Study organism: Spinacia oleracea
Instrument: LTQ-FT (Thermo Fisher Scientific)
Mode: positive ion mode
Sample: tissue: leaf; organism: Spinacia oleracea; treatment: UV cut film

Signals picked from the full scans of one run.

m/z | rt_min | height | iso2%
1220.048 | 51.93 | 8.8e3 | -
691.057 | 51.96 | 2.0e4 | -
1221.762 | 51.96 | 1.7e4 | 34
789.772 | 51.96 | 1.5e4 | -
460.709 | 51.96 | 9.8e3 | -
691.038 | 51.99 | 1.5e4 | -
1382.059 | 51.99 | 1.1e4 | -
614.487 | 52.02 | 1.1e4 | -
1250.289 | 52.02 | 9.1e3 | -
907.759 | 52.05 | 1.8e4 | -
691.045 | 52.08 | 1.6e4 | -
614.261 | 52.08 | 1.5e4 | -
552.837 | 52.08 | 1.4e4 | -
789.766 | 52.08 | 1.3e4 | -
425.263 | 52.08 | 9.7e3 | -
460.701 | 52.08 | 9.3e3 | -
502.582 | 52.08 | 9.2e3 | -
921.383 | 52.08 | 8.8e3 | -
1116.657 | 52.08 | 8.3e3 | -
896.774 | 52.11 | 2.1e4 | -
394.882 | 52.11 | 8.7e3 | -
921.412 | 52.14 | 8.9e3 | -
311.995 | 52.17 | 1.5e4 | -
789.805 | 52.20 | 1.4e4 | -
552.869 | 52.20 | 1.2e4 | -
502.611 | 52.20 | 9.9e3 | -
460.728 | 52.20 | 8.1e3 | -
1120.733 | 52.23 | 1.1e4 | -
350.117 | 52.26 | 1.9e4 | -
691.067 | 52.26 | 1.6e4 | -
460.720 | 52.26 | 9.9e3 | -
1463.012 | 52.26 | 9.2e3 | -
236.184 | 52.29 | 2.9e4 | -
1088.641 | 52.29 | 2.3e4 | -
502.601 | 52.29 | 1.1e4 | -
1071.612 | 52.29 | 9.6e3 | -
311.995 | 52.31 | 1.1e4 | -
585.453 | 52.34 | 1.3e4 | -
552.871 | 52.34 | 1.3e4 | -
1093.596 | 52.34 | 1.0e4 | -
381.036 | 52.34 | 8.6e3 | -
541.282 | 52.37 | 1.1e4 | -
425.276 | 52.40 | 7.9e3 | -
921.423 | 52.46 | 8.3e3 | -
691.076 | 52.49 | 1.6e4 | -
311.995 | 52.49 | 9.3e3 | -
401.285 | 52.52 | 8.6e3 | -
350.117 | 52.58 | 1.5e4 | -
1105.671 | 52.58 | 1.4e4 | -
460.728 | 52.61 | 9.2e3 | -
394.894 | 52.64 | 1.3e4 | -
562.339 | 52.64 | 1.2e4 | -
789.776 | 52.67 | 1.5e4 | -
691.056 | 52.70 | 1.8e4 | -
554.177 | 52.70 | 1.7e4 | -
614.271 | 52.70 | 1.7e4 | -
425.271 | 52.70 | 1.0e4 | -
601.427 | 52.73 | 9.8e3 | -
691.074 | 52.78 | 1.8e4 | -
789.795 | 52.78 | 1.5e4 | -
1488.025 | 52.78 | 1.3e4 | -
394.906 | 52.78 | 1.2e4 | -
879.747 | 52.78 | 1.1e4 | -
460.720 | 52.78 | 1.0e4 | -
1382.105 | 52.78 | 1.0e4 | -
1105.701 | 52.78 | 9.8e3 | -
425.278 | 52.78 | 9.3e3 | -
1462.009 | 52.78 | 9.2e3 | -
614.295 | 52.81 | 1.8e4 | -
502.607 | 52.81 | 1.2e4 | -
425.285 | 52.81 | 9.6e3 | -
469.354 | 52.81 | 8.8e3 | -
1328.902 | 52.81 | 8.0e3 | -
561.838 | 52.84 | 2.0e4 | -
614.288 | 52.84 | 1.8e4 | -
552.861 | 52.84 | 1.5e4 | -
1142.660 | 52.84 | 1.4e4 | -
311.995 | 52.84 | 1.2e4 | -
394.901 | 52.84 | 1.0e4 | -
610.213 | 52.84 | 8.5e3 | -
789.810 | 52.87 | 1.0e4 | -
614.310 | 52.96 | 1.4e4 | -
691.100 | 52.96 | 1.3e4 | -
1105.732 | 52.96 | 8.7e3 | -
502.624 | 52.96 | 8.5e3 | -
691.074 | 53.08 | 1.5e4 | -
870.757 | 53.08 | 8.7e3 | -
614.274 | 53.11 | 1.0e4 | -
691.099 | 53.14 | 1.4e4 | -
897.631 | 53.17 | 1.4e4 | -
691.084 | 53.20 | 2.1e4 | -
614.298 | 53.20 | 2.0e4 | -
1124.626 | 53.20 | 2.0e4 | -
552.865 | 53.20 | 1.7e4 | -
502.606 | 53.20 | 1.3e4 | -
460.724 | 53.20 | 1.3e4 | -
425.284 | 53.20 | 1.3e4 | -
368.582 | 53.20 | 8.0e3 | -
552.871 | 53.23 | 1.2e4 | -
394.912 | 53.23 | 8.7e3 | -
